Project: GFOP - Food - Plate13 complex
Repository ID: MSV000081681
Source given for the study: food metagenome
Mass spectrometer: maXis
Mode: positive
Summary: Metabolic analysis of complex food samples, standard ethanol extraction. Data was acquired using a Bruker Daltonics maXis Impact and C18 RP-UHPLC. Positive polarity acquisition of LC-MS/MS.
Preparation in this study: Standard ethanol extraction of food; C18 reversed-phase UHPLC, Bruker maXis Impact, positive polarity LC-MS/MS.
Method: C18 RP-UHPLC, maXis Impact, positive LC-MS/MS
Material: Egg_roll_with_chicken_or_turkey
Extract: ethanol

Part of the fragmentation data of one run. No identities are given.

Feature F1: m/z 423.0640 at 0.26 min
#M/Z | height
365.1052 | 100
203.0523 | 46
185.0410 | 16
366.1091 | 13
204.0546 | 3

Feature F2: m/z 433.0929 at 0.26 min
#M/Z | height
365.1051 | 100
203.0528 | 36
366.1083 | 14
185.0416 | 11
267.0450 | 7

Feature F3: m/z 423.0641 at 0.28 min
#M/Z | height
365.1050 | 100
203.0520 | 44
185.0417 | 15
366.1081 | 13

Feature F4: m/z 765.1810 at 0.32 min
#M/Z | height
365.1055 | 100
366.1090 | 14
423.0636 | 13
425.0619 | 4

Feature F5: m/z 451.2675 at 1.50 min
#M/Z | height
237.0740 | 100
451.2621 | 22
238.0791 | 12
338.1806 | 10
321.1586 | 6
275.1508 | 6
239.0796 | 5
233.1267 | 5
136.0751 | 5
434.2439 | 4
237.1358 | 4

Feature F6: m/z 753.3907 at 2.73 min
#M/Z | height
753.3904 | 100
368.2303 | 11
385.2607 | 6
513.3152 | 5
183.1485 | 4
175.1196 | 4

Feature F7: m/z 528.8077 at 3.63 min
#M/Z | height
279.1338 | 100
129.1016 | 33
438.2346 | 22
280.1362 | 21
181.0971 | 14
209.0915 | 12
528.8055 | 12
455.2591 | 10
420.2248 | 9
375.7484 | 8
230.1489 | 8
324.1987 | 8
376.1981 | 8
70.0662 | 8
319.2067 | 7
410.2413 | 7
367.7317 | 7
332.1959 | 6
182.0804 | 5
337.1859 | 5
318.1974 | 5
439.2354 | 5

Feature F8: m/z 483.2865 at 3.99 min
#M/Z | height
215.1395 | 100
183.1487 | 25
308.1949 | 22
211.1450 | 22
70.0662 | 20
409.2507 | 16
216.1421 | 15
391.2349 | 15
195.1131 | 9
86.0973 | 9
126.0545 | 8
167.1167 | 8
136.0743 | 8
312.1926 | 7
294.1792 | 7
155.0803 | 7
98.0609 | 6
230.1142 | 6
309.1998 | 6
295.1787 | 5
365.2238 | 5
316.1849 | 5

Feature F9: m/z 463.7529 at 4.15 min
#M/Z | height
301.0703 | 100
302.0735 | 17
245.1168 | 15
286.0467 | 8
217.1340 | 6
342.1787 | 5
120.0791 | 5
455.2646 | 5
169.1317 | 4
197.1286 | 3
70.0652 | 3
303.0518 | 3

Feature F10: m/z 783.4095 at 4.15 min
#M/Z | height
244.1286 | 100
245.1294 | 37
235.1442 | 31
780.3896 | 31
217.1337 | 28
652.3422 | 24
136.0752 | 24
263.1383 | 23
652.8473 | 21
781.3950 | 20
147.0776 | 14
530.2812 | 10
530.7825 | 10
360.1915 | 9
783.4149 | 9
361.1953 | 7
227.1015 | 7
703.3484 | 7
695.3369 | 7
264.1417 | 6
681.3203 | 6
616.3173 | 5

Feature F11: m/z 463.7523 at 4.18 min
#M/Z | height
301.0696 | 100
245.1147 | 44
455.2631 | 19
302.0774 | 17
217.1329 | 15
342.1798 | 13
169.1345 | 11
197.1266 | 10
408.6985 | 10
303.0508 | 9
120.0789 | 9
70.0674 | 8
286.0498 | 7
246.1301 | 7
126.0561 | 6
195.1160 | 6
358.2137 | 6
359.2164 | 6
84.0449 | 5
148.0579 | 5
136.0768 | 5
287.0534 | 5

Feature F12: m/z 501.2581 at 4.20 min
#M/Z | height
230.1132 | 100
155.0812 | 40
337.2233 | 28
261.1234 | 26
136.0743 | 26
183.1490 | 23
213.0875 | 23
233.1290 | 22
70.0659 | 21
120.0822 | 15
133.0605 | 15
245.1288 | 14
217.1335 | 13
408.1917 | 12
231.1165 | 12
252.1352 | 12
365.2200 | 11
301.1910 | 9
399.2016 | 8
240.1704 | 8
204.1387 | 7
318.1459 | 7

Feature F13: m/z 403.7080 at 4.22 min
#M/Z | height
120.0809 | 100
219.1483 | 43
245.1138 | 28
247.1439 | 24
217.1330 | 22
141.1015 | 16
70.0662 | 16
169.0973 | 12
121.0838 | 10
220.1512 | 6
318.1822 | 6
300.1724 | 6
248.1455 | 4
103.0542 | 4
246.1175 | 4
218.1360 | 3
321.1959 | 3

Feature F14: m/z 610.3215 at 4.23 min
#M/Z | height
217.1333 | 100
227.1025 | 55
326.1706 | 42
245.1269 | 39
525.2684 | 37
129.1014 | 31
525.7719 | 27
403.2050 | 23
186.1231 | 22
480.2460 | 21
143.1178 | 20
120.0798 | 19
473.2377 | 16
218.1349 | 16
333.1839 | 16
199.1078 | 14
169.0979 | 13
403.7094 | 13
171.1118 | 13
276.1564 | 13
526.2704 | 11
327.1734 | 10

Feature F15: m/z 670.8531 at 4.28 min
#M/Z | height
201.1224 | 100
634.3307 | 63
173.1283 | 60
300.1916 | 54
270.1197 | 37
136.0744 | 27
635.3365 | 25
217.1335 | 20
502.2765 | 14
245.1282 | 14
365.2179 | 13
301.1956 | 13
120.0800 | 12
337.2224 | 12
537.2761 | 12
202.1263 | 11
235.1418 | 11
439.7273 | 10
521.2570 | 10
480.2547 | 10
317.6692 | 9
233.1274 | 9

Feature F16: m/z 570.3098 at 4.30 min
#M/Z | height
120.0807 | 100
219.1490 | 68
227.1019 | 35
217.1334 | 31
247.1437 | 27
129.1022 | 25
199.1078 | 19
169.0968 | 18
326.1723 | 16
141.1022 | 16
245.1278 | 13
186.1235 | 11
240.1346 | 9
220.1520 | 9
121.0835 | 9
70.0663 | 8
462.2363 | 6
218.1359 | 6
248.1477 | 6
133.0608 | 6
316.1655 | 6
333.1921 | 5

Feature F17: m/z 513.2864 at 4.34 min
#M/Z | height
245.1144 | 100
342.1822 | 40
455.2632 | 35
171.1491 | 29
120.0792 | 29
217.1322 | 22
472.2922 | 19
195.1137 | 18
427.2715 | 18
358.2112 | 17
70.0666 | 17
271.0595 | 16
343.1823 | 14
456.2665 | 11
246.1177 | 11
486.2692 | 11
129.1037 | 9
126.0533 | 9
199.1429 | 8
148.0614 | 7
84.0445 | 7
375.2428 | 7

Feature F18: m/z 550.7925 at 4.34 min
#M/Z | height
230.1126 | 100
337.2239 | 46
136.0753 | 33
155.0811 | 32
217.1331 | 27
365.2191 | 23
235.1437 | 21
245.1288 | 19
183.1495 | 18
252.1342 | 16
213.0862 | 15
70.0661 | 13
263.1393 | 12
399.2052 | 12
231.1149 | 11
338.2262 | 10
240.1698 | 10
366.2205 | 9
133.0582 | 7
137.0795 | 5
211.1446 | 4
333.0613 | 4

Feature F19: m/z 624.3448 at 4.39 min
#M/Z | height
622.0291 | 100
201.1231 | 18
540.0058 | 9
229.1179 | 7
183.1126 | 5
477.9886 | 4
558.0152 | 4
322.1869 | 3

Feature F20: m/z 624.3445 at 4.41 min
#M/Z | height
622.0293 | 100
540.0060 | 10
201.1230 | 6
477.9900 | 4
558.0167 | 4

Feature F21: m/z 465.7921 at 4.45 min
#M/Z | height
463.1844 | 100
464.1880 | 31
211.1428 | 10
223.1530 | 10
251.1527 | 9
130.0476 | 8
461.2858 | 8
183.1491 | 8
86.0957 | 7
421.2853 | 6
178.1337 | 5
147.0711 | 5
129.1039 | 5
448.1555 | 4
120.0832 | 4
391.6798 | 3
110.0696 | 3
231.1223 | 3
324.2263 | 3

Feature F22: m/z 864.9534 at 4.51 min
#M/Z | height
230.1123 | 100
594.3248 | 30
728.3972 | 16
838.4584 | 15
337.2239 | 14
231.1187 | 13
365.2157 | 12
595.3228 | 11
609.3378 | 10
839.4432 | 10
729.3972 | 8
183.1500 | 8
440.2498 | 8
429.2146 | 7
611.3425 | 7
155.0822 | 7
247.1452 | 7
710.3816 | 7
772.4058 | 6
773.4125 | 6
516.2354 | 6
562.2730 | 6

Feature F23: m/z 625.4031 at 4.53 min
#M/Z | height
622.0293 | 100
623.0319 | 24
540.0061 | 10
477.9879 | 5
558.0180 | 4

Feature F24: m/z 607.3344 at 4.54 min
#M/Z | height
230.1134 | 100
337.2239 | 32
136.0760 | 20
185.1644 | 19
213.1598 | 18
365.2190 | 17
183.1491 | 17
155.0812 | 16
213.0871 | 15
245.1276 | 13
231.1153 | 12
70.0664 | 11
217.1335 | 11
252.1328 | 11
399.2017 | 8
338.2248 | 8
133.0608 | 7
261.1234 | 6
594.3238 | 6
240.1703 | 6
366.2223 | 5
86.0973 | 4

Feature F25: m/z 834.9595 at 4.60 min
#M/Z | height
292.1293 | 100
136.0755 | 79
229.1543 | 68
421.1707 | 67
834.9573 | 64
181.0966 | 50
624.8771 | 29
197.1287 | 27
169.1332 | 27
625.3788 | 24
293.1310 | 19
275.1028 | 18
422.1756 | 17
258.1074 | 16
730.3775 | 15
230.1575 | 11
686.4000 | 11
617.2931 | 10
689.4026 | 10
264.1345 | 9
310.2119 | 9
280.1644 | 9

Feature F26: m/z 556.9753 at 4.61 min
#M/Z | height
136.0754 | 100
229.1538 | 78
181.0978 | 42
292.1266 | 31
169.1335 | 25
421.1752 | 19
86.0958 | 16
275.1051 | 15
230.1581 | 13
155.0815 | 12
137.0766 | 11
183.1473 | 11
197.1313 | 11
70.0667 | 10
209.0908 | 10
227.1017 | 9
241.0835 | 8
258.1080 | 8
518.2262 | 8
367.2347 | 8
230.1171 | 7
293.1319 | 7

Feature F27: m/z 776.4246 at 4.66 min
#M/Z | height
245.1129 | 100
583.3248 | 38
725.4220 | 22
230.1138 | 22
296.1983 | 17
584.3263 | 14
246.1169 | 13
197.1280 | 13
395.2660 | 12
331.1598 | 12
355.1608 | 12
342.1778 | 11
455.2614 | 10
726.4276 | 10
608.3401 | 8
707.4113 | 7
527.2795 | 7
397.2497 | 7
120.0816 | 7
496.3106 | 7
626.3452 | 6
298.1758 | 6

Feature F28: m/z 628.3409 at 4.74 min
#M/Z | height
465.1183 | 100
229.1544 | 98
187.1068 | 41
466.1222 | 22
230.1575 | 20
110.0723 | 17
183.1478 | 15
461.2657 | 14
583.3259 | 14
70.0661 | 14
628.3425 | 14
86.0986 | 14
215.1067 | 13
171.1487 | 12
231.1658 | 12
211.1398 | 11
447.1012 | 10
625.0275 | 10
458.1874 | 10
404.7253 | 10
257.0461 | 10
607.3167 | 10

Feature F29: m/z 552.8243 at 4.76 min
#M/Z | height
193.0971 | 100
136.0754 | 90
221.0915 | 32
401.2880 | 24
86.0972 | 23
288.2027 | 22
258.1085 | 17
514.3721 | 17
371.1925 | 14
271.1758 | 14
194.1003 | 12
243.1339 | 11
215.1393 | 11
137.0788 | 10
240.0974 | 9
253.1665 | 9
529.3450 | 9
334.1770 | 7
214.1559 | 7
515.3742 | 6
353.1817 | 6
249.1592 | 5

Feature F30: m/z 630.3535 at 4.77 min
#M/Z | height
229.1537 | 100
187.1078 | 29
230.1563 | 13
458.1864 | 13
110.0701 | 12
465.1187 | 12
571.2737 | 9
215.1009 | 8
70.0663 | 8
244.0916 | 7
461.2698 | 6
251.1487 | 6
494.2338 | 5
86.0986 | 5
365.1963 | 5
466.1251 | 4
344.1446 | 4
607.3211 | 4
183.1471 | 4
466.2438 | 4
231.1679 | 4
315.1217 | 4

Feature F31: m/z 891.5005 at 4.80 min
#M/Z | height
891.5003 | 100
292.1290 | 95
421.1723 | 71
136.0752 | 53
342.2384 | 43
181.0967 | 35
681.4197 | 29
681.9192 | 26
197.1280 | 19
730.3784 | 19
422.1754 | 17
211.1440 | 16
275.1022 | 16
293.1317 | 16
169.1332 | 15
617.2925 | 14
183.1490 | 14
682.4238 | 13
258.1076 | 13
745.9409 | 11
264.1338 | 11
310.2119 | 10

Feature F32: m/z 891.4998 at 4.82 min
#M/Z | height
292.1288 | 100
891.4996 | 71
421.1717 | 67
136.0752 | 66
342.2380 | 38
181.0966 | 37
681.4175 | 27
681.9193 | 22
197.1281 | 22
169.1331 | 19
293.1322 | 19
422.1756 | 18
211.1442 | 18
183.1490 | 18
275.1021 | 18
730.3757 | 16
258.1083 | 14
682.4210 | 11
617.2939 | 11
310.2131 | 11
404.1473 | 10
264.1340 | 9

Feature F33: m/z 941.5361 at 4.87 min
#M/Z | height
941.5356 | 100
292.1290 | 62
421.1719 | 52
136.0754 | 29
441.3070 | 22
181.0966 | 19
730.9522 | 18
730.3768 | 18
731.4537 | 16
825.9525 | 15
826.4549 | 15
882.4949 | 13
882.9962 | 12
231.1697 | 12
617.2932 | 12
422.1752 | 12
211.1437 | 11
615.8710 | 11
197.1279 | 10
293.1315 | 10
275.1020 | 9
169.1332 | 8

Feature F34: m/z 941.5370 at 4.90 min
#M/Z | height
941.5360 | 100
292.1291 | 86
421.1723 | 69
136.0752 | 44
441.3078 | 30
181.0970 | 28
730.9537 | 21
730.3767 | 21
825.9538 | 18
231.1703 | 16
211.1440 | 16
731.4536 | 16
197.1285 | 16
275.1021 | 15
826.4543 | 15
617.2932 | 14
615.8727 | 14
422.1758 | 14
882.9968 | 14
169.1334 | 14
882.4955 | 14
293.1326 | 13

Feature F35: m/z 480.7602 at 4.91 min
#M/Z | height
136.0750 | 100
181.0951 | 26
457.7342 | 16
292.1292 | 16
137.0765 | 14
70.0653 | 13
169.1320 | 9
119.0464 | 9
466.2407 | 7
91.0553 | 7
275.1019 | 7
459.2314 | 6
479.2394 | 6
177.0557 | 6
155.0841 | 6
352.6677 | 6
449.2321 | 5
197.1237 | 5
331.6581 | 5
138.0864 | 5
408.1998 | 5
458.2369 | 5

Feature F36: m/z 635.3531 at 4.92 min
#M/Z | height
136.0755 | 100
181.0951 | 24
292.1259 | 23
86.0981 | 11
197.1286 | 11
421.1769 | 10
169.1317 | 10
70.0673 | 8
245.1138 | 7
264.1351 | 7
287.0482 | 7
119.0485 | 7
147.0443 | 6
293.1362 | 6
137.0792 | 6
231.1746 | 6
275.1043 | 5
72.0825 | 5
181.0643 | 5
230.1142 | 5
259.0786 | 4
507.7956 | 4

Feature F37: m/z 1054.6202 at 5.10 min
#M/Z | height
1054.6201 | 100
647.3417 | 69
292.1291 | 50
227.1754 | 43
421.1729 | 40
441.3070 | 38
136.0750 | 31
648.3438 | 30
518.2997 | 27
199.1808 | 24
534.2547 | 19
390.2400 | 19
956.5432 | 18
258.1063 | 17
619.3446 | 16
231.1690 | 16
405.2139 | 16
730.9546 | 15
939.5380 | 15
407.2628 | 14
181.0981 | 14
939.0396 | 14

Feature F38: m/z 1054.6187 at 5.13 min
#M/Z | height
1052.5448 | 100
735.3719 | 91
491.2492 | 87
326.1712 | 42
736.3729 | 37
492.2547 | 29
1054.6123 | 27
887.4721 | 26
806.4078 | 26
245.1284 | 25
136.0751 | 21
647.3412 | 20
227.1032 | 19
471.2257 | 19
570.2944 | 18
737.3783 | 17
562.3051 | 16
441.3079 | 16
292.1295 | 15
421.1734 | 13
318.1797 | 13
788.3994 | 13

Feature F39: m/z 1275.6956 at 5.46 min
#M/Z | height
475.2214 | 100
583.3237 | 70
227.1018 | 43
326.1720 | 40
1057.5385 | 29
455.2652 | 27
584.3235 | 26
1032.6095 | 25
1058.5479 | 25
638.3570 | 25
226.1200 | 21
476.2261 | 21
340.1615 | 20
409.2422 | 18
871.4676 | 16
395.2638 | 16
735.3613 | 15
908.4848 | 15
639.3490 | 13
933.5397 | 12
1033.6132 | 12
537.3003 | 11

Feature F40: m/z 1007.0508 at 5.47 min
#M/Z | height
475.2216 | 100
583.3245 | 89
227.1014 | 55
340.1614 | 51
326.1701 | 50
300.1893 | 41
584.3264 | 37
201.1227 | 34
638.3470 | 32
453.2455 | 31
455.2654 | 27
809.4193 | 25
226.1191 | 24
365.2179 | 23
933.5435 | 23
463.2547 | 23
199.1082 | 21
249.1246 | 21
476.2264 | 20
342.1809 | 19
296.1956 | 18
197.1281 | 18

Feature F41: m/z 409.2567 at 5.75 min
#M/Z | height
409.2584 | 100
151.1117 | 11
407.2404 | 8

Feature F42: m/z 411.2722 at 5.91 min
#M/Z | height
411.2715 | 100
366.3022 | 11
409.2566 | 10
281.1741 | 3
367.3017 | 3
394.2897 | 3

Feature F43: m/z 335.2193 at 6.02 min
#M/Z | height
335.2198 | 100
333.2044 | 14

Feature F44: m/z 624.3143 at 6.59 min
#M/Z | height
622.0292 | 100
312.1593 | 15
227.0697 | 9
540.0065 | 9
477.9904 | 4
558.0181 | 3
313.1631 | 3

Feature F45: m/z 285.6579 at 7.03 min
#M/Z | height
184.0722 | 100
104.1071 | 64
154.9432 | 48
201.0539 | 47
216.9793 | 43
198.9672 | 43
180.9572 | 40
131.0026 | 38
112.9915 | 34
136.9301 | 34
228.9775 | 29
149.0108 | 29
135.0430 | 27
172.9539 | 27
190.9625 | 26
171.0404 | 23
192.9572 | 23
124.9983 | 23
143.0516 | 19
118.9211 | 18
162.9530 | 16
258.0414 | 14

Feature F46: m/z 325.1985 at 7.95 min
#M/Z | height
186.2221 | 100
325.2031 | 48

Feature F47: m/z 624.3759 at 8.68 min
#M/Z | height
622.0297 | 100
540.0071 | 10
558.0173 | 3
477.9887 | 3

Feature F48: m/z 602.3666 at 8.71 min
#M/Z | height
602.3653 | 100
309.2824 | 23
310.2821 | 15
365.1042 | 9
599.4555 | 6

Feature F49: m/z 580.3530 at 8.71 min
#M/Z | height
580.3494 | 100
309.2779 | 38
310.2792 | 5

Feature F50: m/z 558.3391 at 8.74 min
#M/Z | height
558.3391 | 100
309.2793 | 42
310.2849 | 5
435.2409 | 5

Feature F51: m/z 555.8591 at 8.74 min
#M/Z | height
309.2796 | 100
310.2885 | 20

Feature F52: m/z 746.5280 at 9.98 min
#M/Z | height
184.0734 | 100
602.5244 | 13
603.5305 | 12
185.0760 | 11
605.5474 | 7
604.5378 | 5
115.0762 | 4
606.5562 | 4
505.3329 | 4
447.2919 | 3

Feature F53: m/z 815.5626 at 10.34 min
#M/Z | height
184.0730 | 100
815.5594 | 27
185.0776 | 5
813.6205 | 5

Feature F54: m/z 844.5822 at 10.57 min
#M/Z | height
844.5818 | 100
505.3382 | 6
186.1258 | 6
679.4684 | 4
447.2919 | 4
117.0900 | 4
621.4179 | 4
389.2542 | 4
563.3783 | 3
215.1478 | 2
157.1286 | 2
233.1741 | 2
795.5557 | 2

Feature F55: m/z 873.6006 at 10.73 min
#M/Z | height
873.6042 | 100
389.2508 | 4
679.4622 | 4
186.1239 | 3
505.3333 | 3
447.2955 | 3
215.1419 | 3
621.4127 | 3
117.0945 | 3
273.1892 | 3
563.3748 | 3
737.4994 | 3
175.1319 | 2
506.3353 | 2
680.4613 | 2
244.1656 | 2
795.5345 | 2
371.2391 | 2
157.1102 | 2

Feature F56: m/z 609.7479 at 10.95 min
#M/Z | height
609.7442 | 100
310.3118 | 7
447.2925 | 6

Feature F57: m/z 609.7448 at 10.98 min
#M/Z | height
609.7473 | 100
447.2970 | 7

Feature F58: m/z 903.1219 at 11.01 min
#M/Z | height
903.1248 | 100
621.4291 | 5
901.6068 | 5
389.2530 | 5
175.1340 | 4
99.0806 | 4
737.5025 | 3
679.4664 | 3
563.3881 | 3
117.0940 | 2
186.1249 | 2
795.5573 | 2
233.1741 | 2
795.5219 | 2

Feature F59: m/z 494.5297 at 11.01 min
#M/Z | height
494.5295 | 100
363.7887 | 5

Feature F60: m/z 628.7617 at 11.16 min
#M/Z | height
628.7590 | 100
175.1325 | 7
621.4318 | 5
117.0912 | 5
380.2477 | 4
447.2938 | 4
467.3120 | 4
